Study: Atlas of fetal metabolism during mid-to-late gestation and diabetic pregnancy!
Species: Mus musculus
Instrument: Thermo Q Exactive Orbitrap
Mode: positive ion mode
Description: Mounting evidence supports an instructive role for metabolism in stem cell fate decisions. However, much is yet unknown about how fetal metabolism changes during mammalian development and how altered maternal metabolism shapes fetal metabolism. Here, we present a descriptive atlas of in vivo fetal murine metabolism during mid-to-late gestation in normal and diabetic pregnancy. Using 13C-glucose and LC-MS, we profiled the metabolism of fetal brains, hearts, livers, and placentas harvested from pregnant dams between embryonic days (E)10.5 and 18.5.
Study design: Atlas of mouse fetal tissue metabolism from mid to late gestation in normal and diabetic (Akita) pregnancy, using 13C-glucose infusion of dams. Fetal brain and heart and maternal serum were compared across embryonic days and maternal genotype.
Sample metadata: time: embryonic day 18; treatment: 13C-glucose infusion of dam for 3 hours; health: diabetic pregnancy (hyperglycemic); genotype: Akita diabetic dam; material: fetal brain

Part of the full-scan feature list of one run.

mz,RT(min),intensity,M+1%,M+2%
193.1432,1.86,1.4e5,-,-
274.2159,1.86,1.3e5,-,-
228.1955,1.86,1.1e5,-,-
199.1802,1.86,1.1e5,-,-
216.1956,1.86,1.1e5,-,-
169.1219,1.86,9.1e4,-,-
141.0907,1.86,6.8e4,-,-
158.1173,1.91,1.7e5,-,-
244.2269,1.91,1.6e5,-,-
283.1746,1.91,1.4e5,-,-
230.1747,1.91,1.1e5,-,-
245.1858,1.91,1.0e5,-,-
274.2741,1.91,9.9e4,-,-
228.1592,1.96,1.5e5,-,-
186.1122,1.96,1.3e5,-,-
246.2423,1.96,1.3e5,-,-
221.1696,1.96,1.2e5,-,-
167.1064,1.96,1.2e5,-,-
185.1170,1.96,1.1e5,-,-
117.0911,1.96,1.0e5,-,-
433.3303,1.96,8.9e4,-,-
216.1594,2.01,1.9e5,-,-
192.1243,2.01,1.9e5,-,-
121.1012,2.01,1.6e5,-,-
166.1224,2.01,1.2e5,-,-
246.2173,2.01,1.2e5,-,-
283.2250,2.01,1.1e5,-,-
162.0582,2.06,1.8e5,-,-
201.1881,2.06,1.6e5,-,-
585.5320,2.06,1.1e5,-,-
311.3052,2.06,1.0e5,-,-
134.1174,2.06,5.8e4,-,-
383.3260,2.11,1.6e5,-,-
194.1173,2.11,1.6e5,-,-
199.1485,2.11,6.7e4,-,-
320.2343,2.11,6.4e4,-,-
162.1123,2.11,5.4e4,-,-
171.1165,2.11,4.6e4,-,-
172.1159,2.17,1.6e5,-,-
391.2834,2.17,5.3e4,-,-
215.1638,2.17,4.7e4,-,-
191.1276,2.17,4.3e4,-,-
73.0654,2.17,4.1e4,-,-
354.2844,2.17,3.3e4,-,-
156.1018,2.22,1.0e5,-,-
151.0964,2.22,1.0e5,-,-
197.0934,2.22,9.5e4,-,-
168.1228,2.22,8.4e4,-,-
192.0687,2.27,1.7e5,-,-
125.0710,2.27,8.4e4,-,-
212.1054,2.27,7.5e4,-,-
130.0863,2.27,6.8e4,-,-
222.0793,2.27,5.3e4,-,-
151.1116,2.27,3.5e4,-,-
214.1433,2.27,3.4e4,-,-
208.1542,2.33,1.8e5,-,-
177.1484,2.33,8.0e4,-,-
203.1387,2.33,8.0e4,-,-
251.1023,2.33,5.3e4,-,-
202.0529,2.33,3.3e4,-,-
177.0319,2.33,3.2e4,-,-
86.0605,2.38,6.4e4,-,-
132.1019,2.38,5.8e4,-,-
445.1642,2.38,5.6e4,-,-
207.1238,2.38,4.3e4,-,-
203.1834,2.38,3.5e4,-,-
212.0838,2.43,6.5e4,-,-
190.0496,2.43,5.3e4,-,-
509.1838,2.43,4.6e4,-,-
142.0862,2.43,4.5e4,-,-
277.1179,2.43,3.6e4,-,-
155.0813,2.43,2.8e4,-,-
214.2527,2.43,2.3e4,-,-
282.3102,2.48,7.3e4,-,-
212.0595,2.48,7.1e4,-,-
257.1488,2.48,5.0e4,-,-
201.0817,2.48,3.7e4,-,-
115.0756,2.48,3.5e4,-,-
246.1332,2.48,3.0e4,-,-
404.3265,2.54,8.2e4,-,-
123.0200,2.54,6.5e4,-,-
127.0503,2.54,5.3e4,-,-
243.0971,2.54,3.8e4,-,-
223.1172,2.54,3.3e4,-,-
265.0791,2.54,3.2e4,-,-
223.0960,2.54,2.3e4,-,-
246.1696,2.59,1.3e5,-,-
160.0967,2.59,1.1e5,-,-
102.0553,2.59,6.0e4,-,-
124.0524,2.59,5.3e4,-,-
150.0582,2.59,5.3e4,-,-
282.2993,2.59,4.4e4,-,-
212.0741,2.59,3.4e4,-,-
124.0969,2.59,3.3e4,-,-
212.1161,2.59,3.1e4,-,-
170.0923,2.59,2.9e4,-,-
175.0477,2.59,1.9e4,-,-
212.1277,2.65,9.0e4,-,-
154.0496,2.65,4.0e4,-,-
304.2993,2.65,3.9e4,-,-
161.0919,2.65,3.9e4,-,-
179.0475,2.65,1.8e4,-,-
159.0763,2.65,1.6e4,-,-
304.2114,2.65,1.6e4,-,-
212.1745,2.70,5.2e4,-,-
176.1280,2.70,2.3e4,-,-
123.0403,2.76,7.5e4,-,-
123.0915,2.76,5.6e4,-,-
128.9535,2.76,2.7e4,-,-
464.1440,2.76,1.5e4,-,-
147.0255,2.76,1.3e4,-,-
99.0557,2.76,1.1e4,-,-
380.0862,2.81,9.2e4,-,-
234.1332,2.81,8.4e4,-,-
262.0237,2.81,7.0e4,-,-
123.0718,2.81,3.7e4,-,-
147.0763,2.81,3.6e4,-,-
233.1494,2.81,3.0e4,-,-
259.1646,2.81,2.4e4,-,-
244.9972,2.81,2.3e4,-,-
146.0736,2.81,2.2e4,-,-
146.0076,2.81,2.2e4,-,-
199.1076,2.81,1.7e4,-,-
280.1286,2.81,1.5e4,-,-
148.0967,2.81,1.3e4,-,-
90.0554,2.81,1.3e4,-,-
212.0143,2.86,8.8e4,-,-
123.0413,2.86,4.5e4,-,-
115.0504,2.86,3.5e4,-,-
271.0741,2.86,3.3e4,-,-
274.1756,2.86,2.3e4,-,-
236.1672,2.86,1.6e4,-,-
325.1428,2.86,1.4e4,-,-
167.0736,2.86,1.4e4,-,-
295.3104,2.86,1.3e4,-,-
212.0798,2.92,2.6e4,-,-
146.0459,2.92,2.3e4,-,-
159.0139,2.92,1.7e4,-,-
145.9813,2.92,1.7e4,-,-
173.0807,2.92,1.6e4,-,-
151.0865,2.92,1.4e4,-,-
173.1170,2.92,1.4e4,-,-
129.0658,2.92,1.2e4,-,-
384.2200,2.92,1.1e4,-,-
148.1330,2.97,6.5e4,-,-
204.0325,2.97,2.0e4,-,-
109.0321,2.97,1.9e4,-,-
233.0919,2.97,1.3e4,-,-
139.0752,2.97,1.3e4,-,-
322.9095,2.97,1.3e4,-,-
100.0218,2.97,1.2e4,-,-
447.3459,2.97,9.8e3,-,-
286.1028,3.02,7.1e4,-,-
189.1232,3.02,7.0e4,-,-
168.0654,3.02,4.5e4,-,-
462.1490,3.02,1.8e4,-,-
269.1603,3.02,1.6e4,-,-
118.1228,3.02,1.4e4,-,-
281.2946,3.08,1.4e5,-,-
212.0906,3.08,1.2e5,-,-
219.1337,3.08,1.1e5,-,-
154.0609,3.08,2.7e4,-,-
305.0850,3.08,2.6e4,-,-
169.0607,3.08,2.4e4,-,-
181.0527,3.08,1.6e4,-,-
400.8867,3.08,1.5e4,-,-
147.0264,3.08,1.5e4,-,-
168.1018,3.13,3.7e4,-,-
240.1015,3.13,2.3e4,-,-
297.1440,3.13,1.7e4,-,-
386.1661,3.13,1.6e4,-,-
229.0816,3.13,1.0e4,-,-
283.1032,3.18,1.9e5,12,-
151.0613,3.18,1.3e5,-,-
312.1296,3.18,7.2e4,-,-
164.0374,3.18,6.3e4,-,-
219.0182,3.18,4.3e4,-,-
223.1075,3.18,2.6e4,-,-
235.1640,3.18,1.8e4,-,-
170.0810,3.18,1.5e4,-,-
180.0443,3.18,1.3e4,-,-
206.0809,3.24,1.5e5,12,-
113.0712,3.24,2.0e4,-,-
221.0150,3.24,1.5e4,-,-
113.0599,3.24,1.1e4,-,-
294.1443,3.24,1.0e4,-,-
241.0928,3.24,9.6e3,-,-
212.1297,3.29,8.3e4,-,-
220.1278,3.29,4.2e4,-,-
254.1017,3.29,3.8e4,-,-
260.1601,3.29,3.3e4,-,-
206.0480,3.29,3.1e4,-,-
434.0379,3.29,2.4e4,-,-
316.1499,3.29,7.7e3,-,-
230.1747,3.29,7.6e3,-,-
178.0531,3.35,6.7e4,-,-
261.1205,3.35,5.2e4,-,-
150.1123,3.35,3.8e4,-,-
156.9983,3.35,2.0e4,-,-
225.0900,3.35,1.1e4,-,-
164.1280,3.35,1.1e4,-,-
479.1911,3.40,3.5e4,-,-
165.0861,3.40,3.2e4,-,-
224.0913,3.40,3.0e4,-,-
217.0820,3.40,1.9e4,-,-
261.0282,3.40,1.5e4,-,-
237.1231,3.40,1.0e4,-,-
536.1638,3.40,1.0e4,-,-
163.0752,3.40,9.3e3,-,-
258.0734,3.45,1.0e5,11,-
313.1750,3.45,5.2e4,-,-
228.2683,3.45,4.4e4,-,-
251.0772,3.45,2.6e4,-,-
98.0234,3.45,2.0e4,-,-
262.1928,3.45,1.6e4,-,-
452.3207,3.45,1.5e4,-,-
231.1159,3.45,1.3e4,-,-
220.2038,3.51,8.8e4,10,-
220.0799,3.51,8.2e4,-,-
461.2097,3.51,6.9e4,24,-
453.1868,3.51,5.3e4,-,-
221.1154,3.51,4.6e4,-,-
220.1356,3.51,2.2e4,-,-
396.9153,3.51,2.1e4,-,-
323.0947,3.51,1.5e4,-,-
271.1136,3.51,1.5e4,-,-
274.2735,3.51,1.3e4,-,-
195.1420,3.51,1.1e4,-,-
248.1125,3.51,1.1e4,-,-
243.1370,3.51,1.1e4,-,-
169.0858,3.51,9.4e3,-,-
284.1964,3.51,9.2e3,-,-
323.1806,3.57,1.9e5,17,-
228.2319,3.57,1.5e5,16,-
324.0908,3.57,6.0e4,-,-
257.1124,3.57,3.0e4,-,-
264.0813,3.57,2.5e4,-,-
346.0727,3.57,2.4e4,-,-
390.2226,3.57,2.3e4,-,-
391.9599,3.57,2.0e4,-,-
269.1004,3.57,1.6e4,-,-
265.1753,3.57,1.5e4,-,-
88.0220,3.57,1.5e4,-,-
405.1986,3.57,1.5e4,-,-
480.2306,3.57,1.3e4,-,-
97.9917,3.57,1.1e4,-,-
134.0102,3.57,1.1e4,-,-
231.1238,3.57,1.1e4,-,-
191.0483,3.57,1.0e4,-,-
291.0679,3.57,9.9e3,-,-
202.1072,3.62,1.9e5,-,-
220.1538,3.62,9.6e4,-,-
220.0293,3.62,9.3e4,-,-
246.1139,3.62,6.6e4,-,-
212.1390,3.62,2.1e4,-,-
245.1179,3.62,1.9e4,-,-
220.0999,3.62,1.9e4,-,-
300.2890,3.62,1.3e4,-,-
227.1021,3.62,1.2e4,-,-
225.1343,3.62,1.1e4,-,-
133.9860,3.62,1.0e4,-,-
123.1169,3.62,9.8e3,-,-
129.0910,3.62,9.7e3,-,-
256.1651,3.68,1.1e5,-,-
220.1607,3.68,3.0e4,-,-
220.0735,3.68,2.9e4,-,-
165.1134,3.68,2.8e4,-,-
242.1123,3.68,2.8e4,-,-
220.0938,3.68,2.4e4,-,-
213.0521,3.68,2.0e4,-,-
175.1076,3.68,2.0e4,-,-
427.1541,3.68,1.9e4,-,-
236.1124,3.68,1.8e4,-,-
178.0354,3.68,1.6e4,-,-
212.1222,3.68,1.5e4,-,-
169.1334,3.68,1.4e4,-,-
331.0015,3.68,1.1e4,-,-
313.9826,3.68,1.0e4,-,-
245.1491,3.73,1.4e5,13,-
90.0555,3.73,5.6e4,-,-
182.0560,3.73,5.1e4,-,-
245.0950,3.73,4.3e4,-,-
220.1446,3.73,4.3e4,-,-
342.2015,3.73,4.2e4,-,-
276.1801,3.73,3.7e4,-,-
220.1320,3.73,3.6e4,-,-
133.0688,3.73,3.4e4,-,-
271.0920,3.73,3.3e4,-,-
220.0965,3.73,3.1e4,-,-
195.0965,3.73,2.7e4,-,-
137.0583,3.73,2.0e4,-,-
234.9821,3.73,2.0e4,-,-
139.0423,3.73,1.6e4,-,-
302.3047,3.73,1.6e4,-,-
180.0870,3.73,1.4e4,-,-
311.1263,3.73,1.3e4,-,-
225.1229,3.73,1.2e4,-,-
192.0864,3.79,1.5e5,-,-
146.0810,3.79,8.9e4,-,-
184.0966,3.79,7.7e4,-,-
214.0685,3.79,2.6e4,-,-
203.1106,3.79,2.0e4,-,-
135.0756,3.79,1.5e4,-,-
122.0602,3.79,1.5e4,-,-
219.1417,3.84,1.1e5,-,-
220.1515,3.84,7.1e4,-,-
220.0330,3.84,6.8e4,-,-
190.0144,3.84,6.1e4,-,-
215.1389,3.84,5.9e4,-,-
185.0591,3.84,4.9e4,-,-
211.9962,3.84,4.7e4,-,-
200.0917,3.84,4.6e4,-,-
115.0868,3.84,4.0e4,-,-
182.0479,3.84,3.7e4,-,-
146.1175,3.84,3.7e4,-,-
210.1336,3.84,2.4e4,-,-
186.0759,3.84,2.3e4,-,-
258.1697,3.84,2.1e4,-,-
87.0445,3.84,2.1e4,-,-
126.0662,3.84,1.3e4,-,-
293.2580,3.84,1.2e4,-,-
278.1163,3.84,1.1e4,-,-
171.0762,3.89,7.5e4,-,-
333.1764,3.89,7.3e4,-,-
220.1287,3.89,5.5e4,-,-
114.0795,3.89,5.0e4,-,-
114.0333,3.89,4.9e4,-,-
212.1154,3.89,3.6e4,-,-
114.0987,3.89,3.5e4,-,-
103.0539,3.89,3.0e4,-,-
114.0621,3.89,3.0e4,-,-
401.1015,3.89,2.9e4,-,-
174.0757,3.89,2.8e4,-,-
423.0834,3.89,2.8e4,-,-
136.0481,3.89,2.7e4,-,-
188.0375,3.89,2.1e4,-,-
255.1444,3.89,1.8e4,-,-
252.0895,3.89,1.7e4,-,-
158.1388,3.89,1.4e4,-,-
226.1069,3.89,1.3e4,-,-
229.1543,3.95,1.8e5,14,-
212.0592,3.95,1.1e5,-,-
212.1268,3.95,1.1e5,-,-
325.1532,3.95,7.0e4,-,-
192.0686,3.95,6.1e4,-,-
218.1021,3.95,5.6e4,-,-
115.0634,3.95,5.2e4,-,-
152.0566,3.95,4.5e4,-,-
126.0220,3.95,3.0e4,-,-
227.1246,3.95,2.9e4,-,-
128.0707,3.95,2.6e4,-,-
178.1152,3.95,2.3e4,-,-
326.1453,3.95,2.3e4,-,-
134.0722,3.95,2.3e4,-,-
193.0900,3.95,2.2e4,-,-
180.1017,3.95,1.9e4,-,-
83.0609,3.95,1.5e4,-,-
185.1535,3.95,1.4e4,-,-
346.1601,3.95,1.3e4,-,-
238.1798,3.95,1.2e4,-,-
156.0651,3.95,1.1e4,-,-
125.0904,3.95,1.1e4,-,-
385.1961,4.00,1.8e5,18,-
212.1054,4.00,9.2e4,-,-
276.1953,4.00,8.0e4,-,-
166.0974,4.00,4.8e4,-,-
170.0922,4.00,4.6e4,-,-
114.0527,4.00,4.0e4,-,-
114.0347,4.00,3.7e4,-,-
120.0758,4.00,2.7e4,-,-
149.0807,4.00,2.5e4,-,-
269.1491,4.00,2.3e4,-,-
357.1647,4.00,2.1e4,-,-
254.1229,4.00,1.8e4,-,-
652.3736,4.00,1.6e4,-,-
171.0878,4.00,1.4e4,-,-
220.1818,4.00,1.3e4,-,-
246.0972,4.00,1.1e4,-,-
200.2370,4.05,1.5e5,13,-
404.2172,4.05,1.4e5,32,9
188.0679,4.05,1.3e5,-,-
212.1294,4.05,1.2e5,-,-
167.0833,4.05,1.1e5,-,-
212.0630,4.05,1.1e5,-,-
103.0546,4.05,9.4e4,-,-
149.0596,4.05,8.2e4,-,-
212.0865,4.05,7.7e4,-,-
210.0500,4.05,7.4e4,-,-
181.0525,4.05,6.6e4,-,-
294.1541,4.05,6.5e4,-,-
131.0491,4.05,5.5e4,-,-
118.0653,4.05,4.8e4,-,-
333.1105,4.05,4.5e4,-,-
190.0861,4.05,4.5e4,-,-
204.0419,4.05,4.4e4,-,-
355.0927,4.05,4.3e4,-,-
246.1443,4.05,4.3e4,-,-
336.1912,4.05,4.2e4,-,-
207.1127,4.05,4.0e4,-,-
253.0926,4.05,4.0e4,-,-
